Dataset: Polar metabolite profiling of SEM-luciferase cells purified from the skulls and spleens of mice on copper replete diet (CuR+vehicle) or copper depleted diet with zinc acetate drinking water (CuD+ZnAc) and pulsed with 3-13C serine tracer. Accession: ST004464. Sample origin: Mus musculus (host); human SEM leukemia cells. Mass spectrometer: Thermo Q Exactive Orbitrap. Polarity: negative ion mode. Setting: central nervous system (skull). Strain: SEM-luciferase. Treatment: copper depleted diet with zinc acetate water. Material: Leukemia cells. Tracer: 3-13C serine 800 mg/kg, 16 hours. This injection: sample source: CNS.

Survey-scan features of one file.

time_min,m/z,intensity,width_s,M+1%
7.36,132.868,2.1e6,21,-
7.36,317.033,1.8e6,21,-
7.36,346.047,6.4e5,24,-
7.36,409.100,6.2e5,10,-
7.36,108.902,3.7e5,14,-
7.38,219.051,3.1e6,31,-
7.38,144.966,2.4e6,6,-
7.38,347.044,1.4e6,32,-
7.38,393.049,4.6e5,25,-
7.38,130.957,3.6e5,8,-
7.40,160.992,2.1e6,20,-
7.40,351.039,8.4e5,16,-
7.40,115.006,5.0e5,14,-
7.42,94.925,3.0e6,30,-
7.42,175.017,2.4e6,13,-
7.42,145.001,9.7e5,21,-
7.44,286.001,1.6e6,13,-
7.46,313.007,8.8e5,11,-
7.48,116.007,2.7e6,22,-
7.48,145.024,2.6e6,25,-
7.48,175.031,1.8e6,10,-
7.48,145.003,1.8e6,26,-
7.48,321.967,1.4e6,17,-
7.48,170.834,7.6e5,15,-
7.48,303.050,4.4e5,13,-
7.50,175.018,3.0e6,13,-
7.50,257.045,2.9e6,14,-
7.50,178.976,8.5e5,24,-
7.50,159.845,8.0e5,7,-
7.50,174.962,7.1e5,17,-
7.50,200.020,6.8e5,17,-
7.50,91.717,5.2e5,32,-
7.50,246.020,4.8e5,25,-
7.50,376.043,4.7e5,15,-
7.52,247.046,2.0e6,24,-
7.52,117.008,8.2e5,22,-
7.52,328.037,8.1e5,17,-
7.52,344.032,6.9e5,21,-
7.52,373.079,4.5e5,25,-
7.54,256.049,3.1e6,14,22
7.54,197.808,2.8e6,15,-
7.54,329.033,2.7e6,15,-
7.54,233.078,2.6e6,16,-
7.54,345.028,2.2e6,24,-
7.54,199.805,1.6e6,15,-
7.54,196.986,1.4e6,23,-
7.54,222.992,1.0e6,13,-
7.54,140.983,7.8e5,16,-
7.54,323.964,6.4e5,9,-
7.54,140.976,4.5e5,11,-
7.56,216.994,2.5e6,21,-
7.56,285.990,1.0e6,11,-
7.56,374.042,9.0e5,18,-
7.56,299.022,6.0e5,13,-
7.56,198.983,5.5e5,14,-
7.56,305.065,3.7e5,11,-
7.58,215.068,2.2e6,18,-
7.58,130.889,9.2e5,19,-
7.59,160.842,2.8e6,9,-
7.59,245.039,2.2e6,51,-
7.59,162.839,1.9e6,16,-
7.59,195.811,1.8e6,34,-
7.59,175.087,1.3e6,21,-
7.59,164.836,7.9e5,9,-
7.59,130.062,6.5e5,15,-
7.59,87.973,4.8e5,9,-
7.59,108.902,4.2e5,15,-
7.61,72.943,1.5e6,16,-
7.61,390.037,1.3e6,21,-
7.61,439.150,1.3e6,16,-
7.61,185.004,1.2e6,38,-
7.61,70.946,1.0e6,15,-
7.61,308.099,8.2e5,13,-
7.61,142.973,6.1e5,11,-
7.61,195.977,5.5e5,8,-
7.61,74.940,5.1e5,14,-
7.63,278.003,1.7e6,10,-
7.63,152.996,1.4e6,7,-
7.63,128.892,9.9e5,22,-
7.63,237.062,7.7e5,16,-
7.63,200.021,5.8e5,18,-
7.63,200.025,5.5e5,17,-
7.65,201.022,2.0e6,13,-
7.65,174.964,2.0e6,11,-
7.65,244.023,1.4e6,29,-
7.65,217.036,1.0e6,28,-
7.65,245.007,5.9e5,9,-
7.65,246.043,4.4e5,20,-
7.67,123.062,1.8e6,13,-
7.67,275.041,1.7e6,14,-
7.67,228.010,1.5e6,41,-
7.67,391.089,1.3e6,13,-
7.67,212.999,1.2e6,13,-
7.67,175.010,1.2e6,5,-
7.67,562.955,1.2e6,15,-
7.67,396.972,9.8e5,21,-
7.67,155.035,9.5e5,11,-
7.67,165.032,8.7e5,10,-
7.67,187.025,7.6e5,16,-
7.67,349.999,7.2e5,16,-
7.67,362.994,6.6e5,13,-
7.67,382.966,6.3e5,26,-
7.67,363.095,6.1e5,8,-
7.67,100.012,5.2e5,19,-
7.67,154.994,4.6e5,15,-
7.67,321.064,3.2e5,14,-
7.69,383.048,1.5e6,23,-
7.69,215.057,1.3e6,17,-
7.69,124.988,1.2e6,26,-
7.69,175.042,9.8e5,3,-
7.69,246.058,8.0e5,39,-
7.69,355.053,7.6e5,15,-
7.69,336.063,6.9e5,13,-
7.69,143.035,6.5e5,22,-
7.69,199.025,4.6e5,9,-
7.71,125.025,1.4e6,20,-
7.71,134.865,1.0e6,26,-
7.71,116.983,9.9e5,29,-
7.71,201.041,9.4e5,17,-
7.71,263.041,8.7e5,26,-
7.71,322.051,6.5e5,5,-
7.71,333.078,5.8e5,22,-
7.71,260.993,4.6e5,25,-
7.71,262.065,4.3e5,29,-
7.71,293.052,4.3e5,25,-
7.73,215.033,1.3e6,37,-
7.73,578.950,1.3e6,13,-
7.73,201.018,6.9e5,32,-
7.73,369.086,6.4e5,8,-
7.73,211.987,6.0e5,15,-
7.73,365.994,3.7e5,11,-
7.73,356.058,3.4e5,15,-
7.73,361.041,3.4e5,15,-
7.73,407.084,2.8e5,16,-
7.75,357.069,2.2e6,9,-
7.75,222.999,1.8e6,10,-
7.75,233.067,1.2e6,20,-
7.75,235.046,8.6e5,24,-
7.75,288.971,7.3e5,11,-
7.75,280.973,6.9e5,23,-
7.75,335.027,5.2e5,14,-
7.75,193.008,5.2e5,16,-
7.75,327.058,4.6e5,7,-
7.75,136.004,4.4e5,17,-
7.75,451.091,4.0e5,14,-
7.75,226.018,3.9e5,18,-
7.75,364.069,3.0e5,11,-
7.77,272.089,2.9e6,26,12
7.77,337.059,2.7e6,14,-
7.77,353.054,1.4e6,18,-
7.77,308.068,1.2e6,13,-
7.77,422.145,8.0e5,7,-
7.77,185.987,5.6e5,17,-
7.77,366.971,3.8e5,20,-
7.77,353.072,3.8e5,8,-
7.77,274.057,3.3e5,10,-
7.79,348.063,2.6e6,22,-
7.79,213.982,2.6e6,26,-
7.79,165.048,1.1e6,13,-
7.79,664.120,6.9e5,13,-
7.79,224.997,6.0e5,6,-
7.79,202.973,3.1e5,12,-
7.80,364.058,1.6e6,18,-
7.80,363.056,1.5e6,12,-
7.80,409.100,9.9e5,26,-
7.80,432.129,9.0e5,13,-
7.80,275.093,6.4e5,23,-
7.80,139.985,4.9e5,10,-
7.80,122.025,4.2e5,17,-
7.80,166.015,3.8e5,15,-
7.82,151.004,1.5e6,14,-
7.82,171.007,1.4e6,14,-
7.82,402.015,9.3e5,10,-
7.82,130.051,8.5e5,20,-
7.82,383.065,8.1e5,17,-
7.82,340.062,5.6e5,20,-
7.82,250.029,4.9e5,17,-
7.82,137.025,4.8e5,20,-
7.82,495.081,4.6e5,20,-
7.82,336.072,4.0e5,16,-
7.82,380.066,3.1e5,6,-
7.84,169.014,3.1e6,14,9
7.84,258.986,1.6e6,18,-
7.84,155.993,1.2e6,21,-
7.84,318.097,9.2e5,13,-
7.84,100.004,6.8e5,20,-
7.84,201.052,6.3e5,16,-
7.84,291.073,5.1e5,30,-
7.84,166.999,4.6e5,10,-
7.84,381.085,4.2e5,5,-
7.84,430.010,3.4e5,10,-
7.84,382.067,3.3e5,14,-
7.84,131.024,3.2e5,15,-
7.84,138.002,3.2e5,15,-
7.84,136.994,3.0e5,12,-
7.84,100.988,2.9e5,7,-
7.84,97.973,2.7e5,10,-
7.84,128.983,2.6e5,9,-
7.86,255.233,2.8e6,23,16
7.86,123.999,2.6e6,28,-
7.86,138.986,1.8e6,22,-
7.86,170.009,7.5e5,25,-
7.86,165.002,7.4e5,9,-
7.86,121.012,6.7e5,10,-
7.86,274.972,5.7e5,14,-
7.86,281.973,5.4e5,16,-
7.86,116.035,4.7e5,13,-
7.86,123.009,4.6e5,21,-
7.86,223.046,4.4e5,7,-
7.86,327.181,4.3e5,11,-
7.86,335.953,4.1e5,9,-
7.86,139.023,4.1e5,13,-
7.86,152.036,3.6e5,16,-
7.86,189.041,3.5e5,13,-
7.86,439.091,3.4e5,15,-
7.86,200.986,3.1e5,8,-
7.86,229.959,2.7e5,16,-
7.86,665.123,2.7e5,8,-
7.86,187.062,2.7e5,9,-
7.88,212.003,1.6e6,13,-
7.88,127.999,1.1e6,34,-
7.88,92.048,6.3e5,10,-
7.88,137.007,5.2e5,15,-
7.88,199.991,5.1e5,12,-
7.88,193.036,5.1e5,16,-
7.88,138.015,5.0e5,14,-
7.88,100.041,4.4e5,15,-
7.88,343.030,4.3e5,13,-
7.88,167.005,3.7e5,10,-
7.88,448.020,3.6e5,14,-
7.88,160.025,2.2e5,7,-
7.88,152.981,2.0e5,5,-
7.90,320.965,1.1e6,15,-
7.90,259.978,1.1e6,21,-
7.90,121.030,6.6e5,15,-
7.90,291.969,6.0e5,13,-
7.90,256.996,4.8e5,10,-
7.90,335.017,3.6e5,15,-
7.90,441.090,3.4e5,10,-
7.90,114.020,3.1e5,6,-
7.90,162.041,3.1e5,6,-
7.90,307.067,3.0e5,12,-
7.90,74.962,2.6e5,9,-
7.92,383.987,2.0e6,10,17
7.92,432.026,1.9e6,13,17
7.92,281.471,1.8e6,17,-
7.92,287.041,9.5e5,13,-
7.92,461.075,8.4e5,13,-
7.92,436.083,8.2e5,15,-
7.92,110.025,6.8e5,16,-
7.92,297.883,5.6e5,15,-
7.92,419.065,5.2e5,10,-
7.92,168.984,5.0e5,13,-
7.92,185.970,3.9e5,6,-
7.92,221.082,3.8e5,16,-
7.92,227.016,3.7e5,12,-
7.92,142.015,3.4e5,17,-
7.92,184.992,3.3e5,9,-
7.92,374.115,3.2e5,6,-
7.92,187.098,3.2e5,9,-
7.92,352.956,2.9e5,10,-
7.92,453.090,2.7e5,13,-
7.92,199.171,2.6e5,7,-
7.94,335.063,1.2e6,15,-
7.94,146.046,1.1e6,15,-
7.94,166.055,1.1e6,16,-
7.94,293.176,9.8e5,25,-
7.94,295.886,7.9e5,12,-
7.94,336.328,7.3e5,18,-
7.94,134.048,6.9e5,20,-
7.94,352.973,5.3e5,22,-
7.94,266.060,5.3e5,15,-
7.94,197.978,3.8e5,12,-
7.94,98.025,2.4e5,8,-
7.96,137.941,5.0e5,17,-
7.96,445.044,5.0e5,9,-
7.96,135.971,2.3e5,14,-
7.98,303.466,1.9e6,16,-
7.98,259.985,1.5e6,21,-
7.98,234.981,1.5e6,18,-
7.98,331.049,9.8e5,12,-
7.98,409.044,7.2e5,5,-
7.98,157.124,7.1e5,17,-
7.98,205.036,5.2e5,10,-
7.98,100.987,4.2e5,18,-
7.98,108.000,3.4e5,13,-
7.98,125.007,2.8e5,5,-
7.98,161.046,2.7e5,8,-
7.98,248.080,2.3e5,8,-
8.00,203.020,2.2e6,12,-
8.00,347.044,1.0e6,15,-
8.00,363.039,1.0e6,9,-
8.00,212.076,7.0e5,13,-
8.00,428.054,4.2e5,8,-
8.00,130.999,3.7e5,16,-
8.00,279.073,3.3e5,16,-
8.02,117.020,2.3e6,115,-
8.02,365.037,1.9e6,10,-
8.02,80.965,1.3e6,20,-
8.02,136.041,8.8e5,18,-
8.02,392.053,8.6e5,5,-
8.02,479.086,7.4e5,5,-
8.02,95.980,6.3e5,16,-
8.02,529.087,4.5e5,13,-
8.03,389.035,2.5e6,7,-
8.03,283.265,1.6e6,20,-
8.03,421.064,1.4e6,8,-
8.03,662.104,9.3e5,7,-
8.03,449.075,6.3e5,12,-
8.05,570.999,2.8e6,13,-
8.05,392.037,7.9e5,5,-
8.07,175.049,2.5e6,5,-
8.07,372.032,1.6e6,14,-
8.07,408.060,1.5e6,21,-
8.09,126.003,2.7e6,13,-
8.09,302.036,2.5e6,6,-
8.09,456.087,1.8e6,7,-
8.09,549.058,1.6e6,5,-
8.09,571.054,1.5e6,5,-
8.09,350.976,1.5e6,23,-
8.11,192.023,3.1e6,34,-
8.11,152.989,2.1e6,31,-
8.17,406.009,2.1e6,25,-
8.17,271.005,2.0e6,10,-
8.19,91.716,2.3e6,21,-
8.19,88.012,1.7e6,32,-
8.21,353.994,2.1e6,15,-
8.23,255.233,2.0e6,13,-
8.25,131.035,2.7e6,34,-
8.26,454.158,2.1e6,30,-
8.28,91.717,2.2e6,31,-
8.32,570.999,2.7e6,44,-
8.34,73.030,2.0e6,33,-
8.34,349.042,1.7e6,15,-
8.34,490.567,1.6e6,13,-
8.36,117.008,2.9e6,30,-
8.42,174.707,1.6e6,11,-
8.46,354.065,1.4e6,8,-
8.49,487.201,2.4e6,41,-
8.53,549.058,2.8e6,24,-
8.53,571.055,2.1e6,8,-
8.53,515.233,1.7e6,8,-
8.55,321.047,2.7e6,21,-
8.55,210.983,2.5e6,13,-
8.57,175.001,2.8e6,17,-
8.57,409.100,2.4e6,17,-
8.57,139.004,1.7e6,9,-
8.57,88.004,1.3e6,26,-
8.59,175.048,3.0e6,9,-
8.61,491.084,2.2e6,11,-
8.61,157.025,2.1e6,11,-
8.61,258.985,1.4e6,67,-
8.63,723.173,1.8e6,13,-
8.63,136.994,9.7e5,11,-
8.65,229.977,2.1e6,14,-
8.65,287.041,1.4e6,8,-
8.65,307.990,1.0e6,30,-
8.65,547.139,8.0e5,8,-
8.67,152.060,3.0e6,11,-
8.67,687.103,2.8e6,11,-
8.67,175.090,2.6e6,9,-
8.67,74.025,2.2e6,14,-
8.67,460.107,2.2e6,10,-
8.67,268.055,1.2e6,7,-
8.67,228.024,9.5e5,10,-
8.67,476.084,8.6e5,9,-
8.67,324.066,6.3e5,7,-
8.68,344.061,2.4e6,14,-
8.68,154.015,1.6e6,21,-
8.68,262.018,1.5e6,9,-
8.68,256.056,1.4e6,9,-
8.68,295.068,7.9e5,14,-
8.68,377.043,7.6e5,13,-
8.68,122.025,6.9e5,9,-
8.68,293.052,6.5e5,22,-
8.68,125.995,5.7e5,22,-
8.70,125.024,1.3e6,11,-
8.70,253.032,1.1e6,7,-
8.70,848.189,1.1e6,11,-
8.70,306.008,9.6e5,10,-
8.70,108.043,9.4e5,10,-
8.70,125.007,5.3e5,23,-
8.72,353.010,1.5e6,9,-
8.72,187.025,7.9e5,21,-
8.72,146.040,6.8e5,10,-
8.74,156.002,1.7e6,30,-
8.74,369.058,1.5e6,8,-
8.74,326.189,1.2e6,98,-
8.74,201.021,1.2e6,30,-
8.74,226.997,8.2e5,15,-
8.74,333.068,5.4e5,15,-
8.76,244.060,2.5e6,29,-
8.76,461.076,1.9e6,32,-
8.76,104.035,1.8e6,15,-
8.76,168.028,1.2e6,13,-
8.76,278.999,1.1e6,30,-
8.76,245.031,1.1e6,29,-
8.76,157.524,1.0e6,11,-
8.76,672.153,1.0e6,13,-
8.76,259.978,1.0e6,43,-
